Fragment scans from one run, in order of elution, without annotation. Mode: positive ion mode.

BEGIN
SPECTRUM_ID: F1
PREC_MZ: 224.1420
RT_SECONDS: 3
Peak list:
[165.0552,1000]
[93.0710,280]
[121.0651,220]
[101.9498,92]
[97.9697,89]
[79.0552,78]
[167.9103,57]
[122.0692,57]
[166.0558,53]
[141.9596,35]
[60.0807,32]
[166.0652,31]
[137.9660,30]
[91.0551,26]
[141.9358,25]
[138.9714,25]
[182.9638,21]
[165.9098,21]
[126.0555,21]
[119.0525,20]
END

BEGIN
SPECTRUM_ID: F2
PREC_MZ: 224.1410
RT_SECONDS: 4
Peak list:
[165.0553,1000]
[93.0700,339]
[121.0651,238]
[166.0608,75]
[79.0550,63]
[97.9701,59]
[167.9154,53]
[141.9619,41]
[58.0632,40]
[141.9339,39]
[101.9513,31]
[168.9459,31]
[119.0497,28]
[153.9130,21]
[122.0705,21]
END

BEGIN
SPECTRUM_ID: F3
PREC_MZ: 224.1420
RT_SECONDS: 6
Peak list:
[165.0554,1000]
[93.0701,322]
[121.0647,260]
[166.0589,153]
[79.0544,109]
[167.9122,92]
[97.9694,83]
[60.0817,54]
[58.0649,52]
[122.0679,43]
[190.9353,39]
[165.9132,37]
[101.9497,35]
[119.0493,29]
[141.9575,28]
[156.9934,28]
[138.9716,28]
[182.9610,26]
[142.9406,25]
[137.9663,24]
END

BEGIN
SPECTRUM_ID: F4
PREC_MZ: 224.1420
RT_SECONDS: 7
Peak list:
[165.0561,1000]
[93.0703,455]
[121.0666,294]
[166.0585,164]
[79.0536,109]
[97.9688,88]
[167.9142,84]
[122.0707,53]
[165.9147,50]
[101.9497,48]
[153.9127,48]
[58.0652,42]
[94.0733,38]
[168.9469,36]
[141.9597,34]
[190.9357,32]
[60.0810,28]
[137.9668,25]
[77.0391,25]
[138.9709,24]
[167.0577,24]
[169.9076,23]
END

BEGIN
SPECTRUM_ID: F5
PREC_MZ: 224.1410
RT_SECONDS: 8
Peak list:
[165.0558,1000]
[121.0660,259]
[93.0708,241]
[166.0579,129]
[97.9697,95]
[141.9594,78]
[79.0535,76]
[167.9117,75]
[101.9505,63]
[137.9623,39]
[58.0657,37]
[119.0512,31]
[165.9109,29]
[77.0387,29]
[138.9784,27]
[94.0754,27]
[182.9648,26]
[168.9521,26]
[122.0697,25]
[141.9387,24]
[190.9323,23]
[153.9124,20]
END

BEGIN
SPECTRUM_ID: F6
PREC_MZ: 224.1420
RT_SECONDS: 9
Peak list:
[165.0553,1000]
[93.0706,408]
[121.0654,298]
[166.0591,127]
[97.9691,111]
[79.0541,100]
[167.9122,86]
[141.9591,74]
[101.9479,62]
[119.0499,43]
[137.9650,30]
[141.9358,30]
[58.0639,30]
[168.9481,28]
[94.0733,25]
[153.9126,21]
[185.9023,21]
[60.0812,20]
[165.9097,20]
END

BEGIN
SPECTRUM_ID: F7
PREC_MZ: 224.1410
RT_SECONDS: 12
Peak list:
[165.0556,1000]
[93.0711,300]
[121.0658,296]
[166.0601,91]
[167.9149,76]
[97.9682,71]
[79.0555,63]
[101.9522,57]
[165.9117,44]
[168.9503,44]
[141.9579,37]
[137.9648,29]
[119.0492,28]
[122.0681,27]
[149.8997,26]
[141.9348,25]
[169.9073,23]
END

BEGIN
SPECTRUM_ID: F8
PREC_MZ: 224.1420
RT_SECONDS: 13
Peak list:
[165.0556,1000]
[121.0654,348]
[93.0706,332]
[167.9150,103]
[166.0594,82]
[79.0553,71]
[97.9691,63]
[101.9503,56]
[165.9115,43]
[141.9370,40]
[185.9038,37]
[140.9518,36]
[94.0726,36]
[182.9642,34]
[137.9648,31]
[141.9630,28]
[91.0559,28]
[122.0677,27]
[138.9736,26]
[97.9476,26]
[165.0925,25]
[153.9137,22]
END

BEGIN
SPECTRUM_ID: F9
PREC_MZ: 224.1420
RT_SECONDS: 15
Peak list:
[165.0555,1000]
[121.0668,266]
[93.0702,256]
[167.9128,77]
[166.0572,72]
[79.0554,55]
[101.9529,54]
[165.9117,39]
[97.9693,39]
[60.0807,34]
[137.9637,31]
[141.9593,31]
[153.9128,30]
[182.9641,29]
[94.0735,28]
[185.9012,25]
[169.9099,25]
END

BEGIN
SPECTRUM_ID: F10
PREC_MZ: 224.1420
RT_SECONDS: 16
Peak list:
[165.0554,1000]
[121.0655,290]
[93.0700,288]
[166.0581,143]
[97.9703,59]
[79.0541,59]
[165.9135,54]
[167.9090,50]
[119.0509,47]
[101.9509,46]
[141.9379,45]
[182.9614,41]
[141.9599,40]
[153.9113,35]
[58.0657,33]
[168.9487,30]
[137.9658,30]
[167.9207,28]
[91.0541,27]
[138.9753,24]
[190.9339,22]
[60.0810,20]
END

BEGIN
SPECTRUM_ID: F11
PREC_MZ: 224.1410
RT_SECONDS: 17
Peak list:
[165.0554,1000]
[93.0695,315]
[121.0651,306]
[166.0592,90]
[97.9700,77]
[168.9489,45]
[79.0535,43]
[141.9601,42]
[167.9137,40]
[153.9119,38]
[165.9130,36]
[91.0546,36]
[58.0651,35]
[137.9653,33]
[101.9499,33]
[182.9639,31]
[190.9364,25]
[119.0501,22]
END

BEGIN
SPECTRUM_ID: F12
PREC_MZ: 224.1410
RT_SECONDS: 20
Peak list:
[165.0557,1000]
[121.0653,309]
[93.0704,270]
[97.9699,157]
[79.0548,89]
[166.0597,88]
[141.9596,86]
[167.9117,84]
[101.9506,77]
[119.0518,72]
[122.0704,70]
[137.9662,56]
[94.0766,46]
[58.0650,43]
[91.0549,42]
[182.9586,39]
[168.9474,37]
[60.0814,37]
[153.9093,36]
[185.9074,34]
[165.9107,33]
[138.9745,32]
END

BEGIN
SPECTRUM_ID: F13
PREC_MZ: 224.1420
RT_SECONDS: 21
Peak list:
[165.0566,1000]
[93.0709,303]
[121.0651,233]
[166.0591,90]
[79.0545,86]
[97.9697,79]
[167.9116,74]
[122.0706,58]
[119.0520,57]
[101.9504,51]
[94.0740,50]
[60.0810,38]
[137.9618,34]
[168.9474,31]
[141.9615,30]
[182.9573,28]
[133.9511,28]
[91.0546,24]
[138.9757,24]
[190.9315,21]
END

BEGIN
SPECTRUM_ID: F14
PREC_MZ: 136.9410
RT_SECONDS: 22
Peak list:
[82.0144,1000]
[56.9648,801]
[97.9915,676]
[98.9613,600]
[97.0016,566]
[86.0048,434]
[96.9619,287]
[65.0108,219]
[80.9474,184]
[76.9991,180]
[121.9710,180]
[98.9876,123]
[106.9983,97]
[116.0083,78]
[79.0198,78]
[64.0012,70]
[99.9775,58]
[95.9693,56]
[98.9976,56]
[100.9890,49]
[115.0115,49]
[67.0102,45]
END

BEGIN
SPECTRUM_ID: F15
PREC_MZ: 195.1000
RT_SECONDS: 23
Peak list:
[71.9524,1000]
[136.9316,962]
[112.9794,309]
[138.0677,296]
[118.9216,202]
[135.0448,120]
[140.9191,61]
[113.9629,57]
[154.9083,56]
[158.9290,48]
[84.9616,39]
[110.0733,34]
[114.9505,33]
[135.0352,31]
[109.9590,26]
[139.0695,26]
[144.0394,24]
[72.9382,23]
[73.9499,23]
[75.9455,22]
END

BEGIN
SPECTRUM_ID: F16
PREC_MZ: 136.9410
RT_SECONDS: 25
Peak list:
[98.9609,1000]
[96.0784,971]
[99.9638,284]
[96.9581,199]
[121.9676,126]
[82.0134,123]
[97.9967,119]
[74.0946,104]
[97.0441,103]
[56.9645,91]
[95.0009,81]
[97.9881,75]
[66.9071,70]
[86.0000,62]
[82.0201,55]
[119.0409,55]
[96.9656,53]
[97.9697,51]
[109.0533,50]
[111.0454,47]
[91.0620,47]
[97.9621,46]
END

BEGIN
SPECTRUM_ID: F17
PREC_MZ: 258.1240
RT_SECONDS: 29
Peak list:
[104.1078,1000]
[98.9849,536]
[136.9312,322]
[85.0295,178]
[125.0001,124]
[127.0392,109]
[184.0740,100]
[97.0298,68]
[86.0969,45]
[105.1106,43]
[220.9211,39]
[145.0458,33]
[109.0275,32]
[145.0547,30]
[118.9218,21]
END

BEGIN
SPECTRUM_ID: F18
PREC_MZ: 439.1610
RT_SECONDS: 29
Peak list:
[344.9673,1000]
[299.9637,242]
[243.9442,233]
[343.9596,212]
[123.0455,211]
[238.9403,151]
[322.8628,140]
[269.9214,136]
[341.9238,106]
[342.9724,97]
[277.0900,92]
[139.0395,91]
[298.9646,89]
[246.9532,65]
[263.9509,60]
[250.8766,51]
[266.9425,50]
[280.9441,50]
[343.9802,49]
[347.8477,48]
[316.9875,46]
[249.8713,45]
END

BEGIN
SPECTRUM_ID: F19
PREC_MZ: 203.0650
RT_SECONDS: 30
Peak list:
[144.0671,1000]
[164.9052,827]
[84.9598,816]
[161.9453,630]
[139.0550,596]
[161.9787,563]
[189.9382,543]
[98.0610,499]
[102.0919,490]
[127.0369,458]
[138.0540,440]
[107.0030,396]
[126.9645,356]
[126.0575,350]
[162.9484,343]
[184.9435,328]
[165.9557,318]
[102.9258,315]
[133.0135,312]
[189.0161,309]
[126.9436,286]
[163.9994,283]
END

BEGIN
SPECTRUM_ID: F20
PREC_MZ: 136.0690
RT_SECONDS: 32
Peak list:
[107.0011,1000]
[116.0062,987]
[97.9947,576]
[86.0045,340]
[98.9630,198]
[76.9980,187]
[117.0036,115]
[107.9992,101]
[108.9960,97]
[79.0222,93]
[67.9922,74]
[119.0363,56]
[77.9981,53]
[58.9869,52]
[98.9960,31]
[108.0168,31]
[125.0140,30]
[129.0106,26]
[63.9989,25]
[94.0414,23]
[90.9824,23]
[95.0107,23]
END

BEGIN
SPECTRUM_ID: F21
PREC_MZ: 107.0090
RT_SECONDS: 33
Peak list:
[86.0000,1000]
[76.9992,209]
[82.9863,149]
[70.0627,95]
END

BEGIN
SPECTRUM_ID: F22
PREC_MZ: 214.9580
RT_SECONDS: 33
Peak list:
[139.0009,1000]
[136.9316,202]
[157.0120,56]
[199.0041,52]
[120.9913,50]
[140.9962,46]
[118.9215,27]
[200.9571,22]
END

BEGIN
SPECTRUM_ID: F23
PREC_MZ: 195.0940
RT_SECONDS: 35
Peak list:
[138.0665,1000]
[133.9486,318]
[134.9559,311]
[136.9329,218]
[118.9246,167]
[113.9650,118]
[110.0713,67]
[107.0012,50]
[72.9376,42]
[152.9053,41]
[139.0703,34]
[178.9457,33]
[150.9994,33]
[97.9953,31]
[79.0200,30]
[115.9391,30]
[116.0073,28]
[150.9492,28]
[155.9777,27]
[114.9513,27]
[107.9118,26]
[101.9509,24]
END

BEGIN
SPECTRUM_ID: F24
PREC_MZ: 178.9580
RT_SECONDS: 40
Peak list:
[139.0019,1000]
[97.9695,967]
[107.0003,560]
[116.0065,503]
[134.9572,460]
[141.9608,375]
[97.9947,341]
[120.9901,196]
[140.9949,183]
[108.9974,155]
[98.9615,143]
[84.9607,130]
[95.9735,112]
[86.0055,106]
[79.0221,104]
[123.9777,84]
[113.9659,83]
[98.9928,74]
[76.9985,74]
[157.0090,66]
[61.0111,61]
[100.9307,58]
END

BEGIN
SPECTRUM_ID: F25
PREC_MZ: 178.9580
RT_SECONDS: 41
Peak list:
[97.9699,1000]
[139.0013,931]
[107.0010,698]
[116.0070,620]
[134.9558,538]
[97.9949,406]
[141.9583,264]
[84.9611,134]
[98.9622,133]
[120.9903,128]
[86.0047,126]
[162.9747,106]
[100.9317,91]
[98.9933,84]
[108.0005,81]
[157.0132,81]
[140.9947,73]
[141.0031,67]
[139.9621,67]
[136.9303,61]
[140.9445,58]
[113.9657,53]
END

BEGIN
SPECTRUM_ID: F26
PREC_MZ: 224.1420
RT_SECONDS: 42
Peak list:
[165.0553,1000]
[93.0704,331]
[121.0657,330]
[166.0584,99]
[79.0553,97]
[153.9122,79]
[58.0660,56]
[150.9512,34]
[148.9572,34]
[122.0693,33]
[119.0499,31]
[133.9483,29]
[91.0554,28]
[94.0735,22]
[183.9216,21]
END

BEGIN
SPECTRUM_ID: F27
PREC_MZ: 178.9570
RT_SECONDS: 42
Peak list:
[107.0013,1000]
[116.0063,854]
[139.0004,748]
[134.9569,693]
[97.9699,662]
[97.9949,477]
[120.9901,254]
[141.9591,221]
[86.0049,219]
[108.9967,219]
[107.9993,214]
[84.9604,206]
[76.9993,149]
[79.0237,135]
[98.9928,102]
[117.0037,97]
[140.9413,96]
[99.9892,78]
[61.0102,76]
[118.9263,76]
[140.9990,75]
[113.9668,74]
END

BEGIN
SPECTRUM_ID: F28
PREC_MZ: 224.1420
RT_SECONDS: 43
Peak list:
[165.0555,1000]
[93.0706,272]
[121.0655,265]
[145.0172,112]
[148.9556,103]
[166.0554,79]
[153.9118,77]
[165.0174,71]
[150.9504,57]
[58.0657,52]
[79.0547,43]
[100.9916,39]
[122.0667,37]
[119.0499,37]
[166.0638,35]
[209.0401,35]
[60.0822,33]
[91.0563,28]
[120.9925,27]
[146.9980,25]
END

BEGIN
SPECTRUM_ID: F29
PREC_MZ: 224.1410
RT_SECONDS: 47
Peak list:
[165.0556,1000]
[93.0702,339]
[121.0656,307]
[153.9125,221]
[166.0600,141]
[133.9502,83]
[79.0556,80]
[183.9239,72]
[148.9567,45]
[101.9225,36]
[94.0748,36]
[58.0654,36]
[185.9003,34]
[182.9590,33]
[101.9519,31]
[207.0317,31]
[97.9692,31]
[119.0497,30]
[161.9407,30]
[178.9464,25]
[122.0695,24]
[141.9619,23]
END

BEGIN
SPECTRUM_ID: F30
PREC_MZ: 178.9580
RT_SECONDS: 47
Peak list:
[97.9694,1000]
[139.0009,874]
[141.9599,392]
[134.9579,332]
[116.0052,304]
[107.0009,251]
[97.9950,230]
[120.9907,214]
[86.0041,121]
[108.9961,97]
[84.9605,89]
[95.9735,88]
[113.9625,85]
[98.9608,81]
[100.9329,74]
[139.9608,71]
[140.9466,62]
[108.0018,58]
[161.0025,50]
[77.0022,48]
[117.0065,41]
[162.9768,40]
END

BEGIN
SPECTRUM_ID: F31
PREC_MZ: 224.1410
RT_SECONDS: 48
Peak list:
[165.0555,1000]
[121.0658,312]
[93.0701,260]
[153.9126,190]
[97.9685,110]
[166.0578,94]
[79.0548,71]
[119.0492,60]
[141.9637,53]
[101.9518,45]
[94.0726,43]
[133.9494,38]
[165.9118,36]
[150.9536,35]
[148.9602,34]
[183.9230,34]
[137.9647,29]
[136.9299,29]
[182.9567,27]
[91.0528,25]
[167.0660,24]
[58.0644,20]
END

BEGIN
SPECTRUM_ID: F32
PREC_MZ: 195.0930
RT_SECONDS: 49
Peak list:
[138.0668,1000]
[133.9486,611]
[118.9258,412]
[134.9567,305]
[113.9642,168]
[136.9339,166]
[135.0457,129]
[114.9494,72]
[110.0713,72]
[72.9373,62]
[115.9371,61]
[100.9158,56]
[139.0654,49]
[132.9616,40]
[155.9765,37]
[138.9734,36]
[116.0096,35]
[156.9789,34]
[105.9166,30]
[135.9471,30]
[107.0001,29]
[115.9626,27]
END

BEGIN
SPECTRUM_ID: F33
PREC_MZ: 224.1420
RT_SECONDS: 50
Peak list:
[165.0559,1000]
[153.9130,337]
[121.0656,300]
[93.0702,281]
[166.0584,153]
[97.9695,88]
[183.9220,85]
[79.0557,80]
[133.9490,74]
[182.9598,65]
[141.9603,58]
[150.9537,55]
[91.0541,52]
[134.9566,47]
[60.0813,46]
[148.9539,44]
[146.9974,43]
[178.9483,39]
[165.9141,38]
[136.9324,37]
[118.9248,36]
[62.0203,34]
END

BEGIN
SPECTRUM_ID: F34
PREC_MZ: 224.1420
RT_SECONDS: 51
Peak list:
[165.0552,1000]
[93.0699,392]
[121.0650,294]
[153.9130,238]
[166.0569,103]
[97.9692,92]
[183.9234,69]
[133.9486,62]
[150.9501,60]
[101.9232,59]
[148.9576,57]
[136.9327,57]
[79.0561,54]
[119.0511,53]
[178.9451,49]
[101.9498,45]
[118.9236,40]
[113.9633,34]
[167.9144,32]
[122.0676,31]
[141.9585,30]
[62.0185,29]
END

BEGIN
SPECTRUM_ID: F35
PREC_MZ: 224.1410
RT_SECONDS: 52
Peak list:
[165.0557,1000]
[93.0707,360]
[121.0665,309]
[153.9111,268]
[133.9492,137]
[97.9700,83]
[119.0492,75]
[166.0582,65]
[91.0543,65]
[79.0552,56]
[185.9027,48]
[101.9488,46]
[183.9223,44]
[167.9153,44]
[150.9555,42]
[58.0643,34]
[178.9492,32]
[182.9606,32]
[165.9129,31]
[194.9371,31]
[136.9362,31]
[141.9605,30]
END

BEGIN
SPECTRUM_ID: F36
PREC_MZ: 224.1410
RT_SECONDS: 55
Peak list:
[165.0559,1000]
[121.0653,273]
[93.0704,253]
[153.9143,116]
[97.9706,109]
[101.9497,107]
[166.0609,100]
[79.0547,84]
[141.9600,70]
[183.9195,50]
[165.9117,47]
[94.0735,47]
[58.0656,44]
[194.9397,41]
[119.0489,34]
[142.9571,33]
[60.0801,30]
[138.9711,29]
[142.9751,27]
[181.1496,26]
[171.9200,26]
[62.0213,25]
END

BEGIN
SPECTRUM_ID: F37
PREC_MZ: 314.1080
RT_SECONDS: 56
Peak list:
[136.0628,1000]
[97.0290,370]
[296.0802,82]
[137.0652,62]
[164.0564,50]
[143.0169,47]
[178.0732,43]
[248.0777,33]
[179.0388,32]
[161.0281,27]
END

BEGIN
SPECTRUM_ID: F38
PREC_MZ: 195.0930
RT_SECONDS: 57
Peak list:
[138.0673,1000]
[133.9488,816]
[118.9246,551]
[134.9567,272]
[136.9324,162]
[113.9639,135]
[115.9378,113]
[110.0730,101]
[139.0680,84]
[135.0445,79]
[72.9371,69]
[79.0207,66]
[178.9438,41]
[100.9151,39]
[150.9996,32]
[175.9206,28]
[114.9490,28]
[101.9194,27]
[113.9399,26]
[154.9619,26]
[155.9761,22]
[62.0174,21]
END

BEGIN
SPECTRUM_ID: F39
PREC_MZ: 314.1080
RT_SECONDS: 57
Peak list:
[136.0620,1000]
[97.0289,350]
[164.0564,83]
[296.0823,78]
[137.0645,75]
[178.0730,56]
[153.0156,55]
[179.0339,39]
[143.0170,28]
[232.8691,27]
[248.0777,25]
[234.9070,23]
[161.0263,21]
[197.9365,21]
[250.0920,20]
END

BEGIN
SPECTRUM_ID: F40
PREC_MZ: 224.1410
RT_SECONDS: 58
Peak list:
[165.0553,1000]
[121.0655,374]
[93.0707,302]
[153.9117,126]
[166.0607,110]
[79.0548,90]
[97.9695,87]
[101.9519,81]
[141.9612,66]
[182.9539,59]
[94.0717,55]
[133.9499,51]
[150.9513,43]
[91.0544,41]
[181.1857,38]
[142.9520,38]
[101.9221,36]
[161.9425,34]
[148.9571,31]
[119.0500,31]
[178.9467,29]
[60.0805,29]
END

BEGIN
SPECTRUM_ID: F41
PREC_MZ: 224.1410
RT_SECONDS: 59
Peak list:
[165.0551,1000]
[93.0705,265]
[121.0651,210]
[153.9120,94]
[150.9547,62]
[166.0597,61]
[97.9692,60]
[182.9610,60]
[79.0542,59]
[101.9503,56]
[167.9151,50]
[141.9592,48]
[119.0499,46]
[137.9637,44]
[165.9121,43]
[183.9231,41]
[91.0543,40]
[122.0680,37]
[133.9497,34]
[58.0641,32]
[141.9493,30]
[141.9350,28]
END

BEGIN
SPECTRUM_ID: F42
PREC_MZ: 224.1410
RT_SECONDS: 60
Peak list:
[165.0551,1000]
[93.0705,419]
[121.0659,311]
[166.0581,189]
[79.0546,122]
[165.9162,63]
[137.9632,63]
[97.9689,59]
[183.9236,52]
[178.9490,51]
[153.9105,49]
[101.9494,48]
[148.9586,46]
[142.9487,41]
[91.0530,39]
[62.0193,39]
[138.9717,38]
[94.0715,37]
[182.9429,36]
[167.9144,34]
[119.0508,33]
[133.9489,32]
END

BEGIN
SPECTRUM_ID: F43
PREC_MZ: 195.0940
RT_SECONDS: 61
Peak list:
[138.0672,1000]
[133.9485,712]
[118.9250,347]
[134.9559,280]
[136.9317,163]
[113.9638,158]
[115.9376,116]
[110.0717,85]
[139.0687,76]
[135.9440,53]
[72.9370,53]
[135.0446,51]
[114.9472,46]
[71.9516,41]
[105.9208,38]
[69.0443,37]
[132.9570,30]
[181.0501,27]
[153.9562,27]
[79.0215,26]
[155.9722,24]
[100.9129,23]
END

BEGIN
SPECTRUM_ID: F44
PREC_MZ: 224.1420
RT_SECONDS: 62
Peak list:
[165.0559,1000]
[93.0713,335]
[121.0639,253]
[166.0625,96]
[79.0548,79]
[167.9121,58]
[97.9691,52]
[119.0527,51]
[153.9113,48]
[165.9123,44]
[153.0144,40]
[141.9602,40]
[118.9234,36]
[182.9594,36]
[141.9388,36]
[137.9645,33]
[185.8985,32]
[122.0687,31]
[101.9499,28]
[91.0546,26]
[97.9444,25]
[148.9559,24]
END

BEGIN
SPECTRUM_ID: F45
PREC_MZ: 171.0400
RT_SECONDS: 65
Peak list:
[153.0192,1000]
[109.0293,495]
[127.0396,479]
[125.0238,277]
[107.0134,272]
[130.9672,153]
[96.9612,150]
[112.9568,137]
[81.0341,130]
[89.9404,121]
[135.0084,105]
[154.0243,90]
[128.9518,69]
[110.0324,49]
[128.0428,39]
[126.0274,32]
[113.9640,29]
[108.0160,23]
[97.9620,22]
END

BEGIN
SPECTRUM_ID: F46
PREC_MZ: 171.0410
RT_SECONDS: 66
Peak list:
[153.0193,1000]
[109.0294,564]
[127.0398,433]
[107.0136,296]
[125.0245,281]
[112.9571,213]
[130.9673,191]
[89.9404,173]
[96.9616,171]
[81.0342,126]
[128.9517,120]
[154.0223,93]
[135.0085,80]
[128.0436,43]
[110.0342,34]
[108.0175,30]
[72.9377,24]
[129.9558,22]
[71.9296,21]
END

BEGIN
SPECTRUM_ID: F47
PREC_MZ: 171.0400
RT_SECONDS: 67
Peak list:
[153.0194,1000]
[112.9569,737]
[130.9670,667]
[89.9403,664]
[109.0292,617]
[127.0398,598]
[96.9614,583]
[125.0238,381]
[107.0132,363]
[128.9517,315]
[81.0344,176]
[135.0080,114]
[113.9616,109]
[154.0227,82]
[71.9295,74]
[110.0309,73]
[97.9623,63]
[129.9557,60]
[72.9382,48]
[89.0730,44]
[128.0440,43]
[131.9716,38]
END

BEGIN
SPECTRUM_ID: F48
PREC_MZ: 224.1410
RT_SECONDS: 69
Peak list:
[165.0556,1000]
[93.0705,281]
[121.0664,243]
[166.0585,101]
[101.9509,70]
[137.9648,58]
[97.9680,58]
[79.0540,49]
[167.9146,49]
[141.9603,49]
[209.9771,43]
[138.9716,42]
[168.9452,36]
[142.9756,36]
[118.9283,35]
[113.9662,35]
[58.0660,34]
[119.0544,30]
[60.0809,29]
[183.9224,29]
[153.9134,27]
[158.9764,27]
END

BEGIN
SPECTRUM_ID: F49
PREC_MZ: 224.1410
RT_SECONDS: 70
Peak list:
[165.0550,1000]
[93.0701,316]
[121.0659,264]
[166.0567,104]
[79.0549,94]
[119.0496,75]
[137.9633,66]
[167.9120,59]
[101.9514,55]
[209.9864,49]
[91.0540,46]
[141.9572,44]
[182.9626,41]
[136.9303,39]
[153.9135,39]
[138.9716,36]
[58.0651,35]
[97.9715,32]
[190.9327,29]
[158.9730,29]
[165.9079,28]
[113.9661,26]
END

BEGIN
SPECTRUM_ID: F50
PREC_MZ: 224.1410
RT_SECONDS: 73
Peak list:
[165.0557,1000]
[93.0698,359]
[121.0655,327]
[97.9692,184]
[166.0586,77]
[101.9521,66]
[141.9579,57]
[79.0551,57]
[165.9103,46]
[182.9626,44]
[113.9616,43]
[167.9140,43]
[137.9650,37]
[119.0499,34]
[122.0681,30]
[138.9752,30]
[91.0547,28]
[153.9102,27]
[94.0725,26]
[141.9420,25]
[143.8771,24]
[58.0653,23]
END

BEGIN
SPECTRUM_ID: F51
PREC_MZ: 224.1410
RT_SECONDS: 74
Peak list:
[165.0552,1000]
[93.0701,410]
[121.0647,288]
[166.0580,137]
[141.9604,84]
[101.9518,79]
[79.0546,77]
[97.9691,76]
[165.9131,57]
[119.0523,52]
[62.0205,48]
[182.9669,46]
[94.0739,39]
[141.9353,33]
[137.9666,32]
[58.0647,30]
[113.9618,29]
[91.0562,27]
[153.9147,26]
[168.9522,26]
[141.9492,22]
[167.9089,22]
END

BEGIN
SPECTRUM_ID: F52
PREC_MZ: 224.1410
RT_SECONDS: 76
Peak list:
[165.0554,1000]
[121.0642,295]
[93.0704,260]
[166.0582,137]
[97.9690,116]
[79.0541,80]
[113.9640,69]
[141.9591,61]
[101.9514,61]
[138.9705,57]
[119.0470,45]
[122.0696,37]
[190.9330,33]
[91.0526,31]
[142.9438,29]
[94.0747,29]
[167.9107,29]
[164.9926,27]
[141.9350,26]
[149.9068,26]
[168.9450,23]
[167.0364,22]
END

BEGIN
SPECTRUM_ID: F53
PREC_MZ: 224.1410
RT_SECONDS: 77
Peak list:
[165.0551,1000]
[121.0650,292]
[93.0706,240]
[79.0549,112]
[97.9705,112]
[166.0606,81]
[101.9501,74]
[141.9579,52]
[165.9132,27]
[94.0742,27]
[137.9608,27]
[58.0640,26]
[167.0594,25]
[178.1169,25]
[138.9701,24]
[113.9650,23]
[91.0541,22]
[105.9411,22]
[168.9528,22]
[182.9581,22]
[122.0680,21]
[149.8984,21]
END

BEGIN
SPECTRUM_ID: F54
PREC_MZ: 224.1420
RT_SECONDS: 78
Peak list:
[165.0550,1000]
[93.0706,349]
[121.0654,288]
[166.0557,159]
[97.9702,119]
[101.9504,108]
[79.0547,73]
[141.9571,65]
[166.0652,52]
[60.0802,51]
[122.0678,42]
[165.9123,39]
[141.9362,38]
[58.0652,38]
[91.0538,35]
[167.9156,28]
[119.0539,28]
[137.9648,26]
[98.9736,25]
[138.9695,24]
[182.9587,23]
END

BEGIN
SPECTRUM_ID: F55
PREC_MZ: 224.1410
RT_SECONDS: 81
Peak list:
[165.0550,1000]
[93.0694,260]
[121.0650,255]
[97.9689,202]
[141.9585,95]
[101.9511,90]
[166.0601,89]
[79.0542,77]
[119.0499,77]
[91.0533,43]
[182.9616,32]
[138.9724,31]
[167.9099,31]
[165.9122,28]
[142.9542,26]
[122.0672,23]
[77.0387,22]
[60.0803,21]
[94.0737,21]
[141.9380,21]
END

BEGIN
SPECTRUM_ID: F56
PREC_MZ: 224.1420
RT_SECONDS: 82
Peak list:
[165.0554,1000]
[121.0655,280]
[93.0709,263]
[97.9691,143]
[166.0591,139]
[101.9506,89]
[79.0549,70]
[153.9096,49]
[141.9630,45]
[141.9549,44]
[119.0519,42]
[133.9499,42]
[166.0485,40]
[91.0549,35]
[140.9574,34]
[182.9602,34]
[113.9643,32]
[138.9716,32]
[136.0435,31]
[167.9148,28]
[165.9136,27]
[141.9395,24]
END

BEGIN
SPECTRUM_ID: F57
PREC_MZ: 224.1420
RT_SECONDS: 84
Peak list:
[165.0546,1000]
[93.0705,290]
[121.0659,283]
[166.0540,153]
[136.0382,124]
[97.9692,109]
[79.0547,96]
[101.9492,78]
[207.0774,71]
[141.9589,47]
[119.0496,43]
[167.0637,40]
[137.9651,36]
[182.9660,30]
[165.9138,29]
[122.0678,29]
[58.0643,28]
[166.0660,23]
[168.9504,23]
[113.9655,23]
[60.0816,22]
[150.9565,21]
END

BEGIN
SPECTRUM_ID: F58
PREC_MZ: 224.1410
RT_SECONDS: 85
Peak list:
[165.0562,1000]
[93.0707,303]
[121.0657,219]
[166.0591,98]
[141.9548,74]
[79.0552,71]
[97.9697,69]
[165.9068,42]
[119.0528,41]
[167.9104,39]
[122.0688,38]
[153.9111,37]
[101.9506,33]
[58.0657,31]
[138.9733,30]
[143.9554,26]
[136.0395,25]
[60.0799,24]
[141.9646,24]
[77.0398,23]
[137.9641,22]
[141.9336,22]
END

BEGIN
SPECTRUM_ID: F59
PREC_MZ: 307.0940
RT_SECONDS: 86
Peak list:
[230.9190,1000]
[139.0391,969]
[249.8727,921]
[230.9021,294]
[168.9172,258]
[231.8599,224]
[223.9417,142]
[228.9203,118]
[221.9536,118]
[170.9113,117]
[184.9129,109]
[264.9758,96]
[265.9750,93]
[200.9046,85]
[221.9916,84]
[273.8732,83]
[232.9056,79]
[276.1022,78]
[181.0556,78]
[224.9469,77]
[136.9311,76]
[212.9099,75]
END

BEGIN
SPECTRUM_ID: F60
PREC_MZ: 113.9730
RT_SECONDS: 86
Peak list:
[72.9382,1000]
[58.0654,211]
[74.9944,203]
[76.9342,199]
[95.0152,165]
[75.0250,151]
[98.9632,123]
[86.0583,100]
[67.0551,80]
[74.9339,66]
END

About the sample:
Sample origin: Camellia sinensis
Study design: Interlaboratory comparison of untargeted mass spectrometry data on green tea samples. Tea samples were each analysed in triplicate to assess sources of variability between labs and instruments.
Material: green tea
Project: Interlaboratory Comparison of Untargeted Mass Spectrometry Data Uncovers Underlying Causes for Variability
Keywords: natural products, green tea, comparison
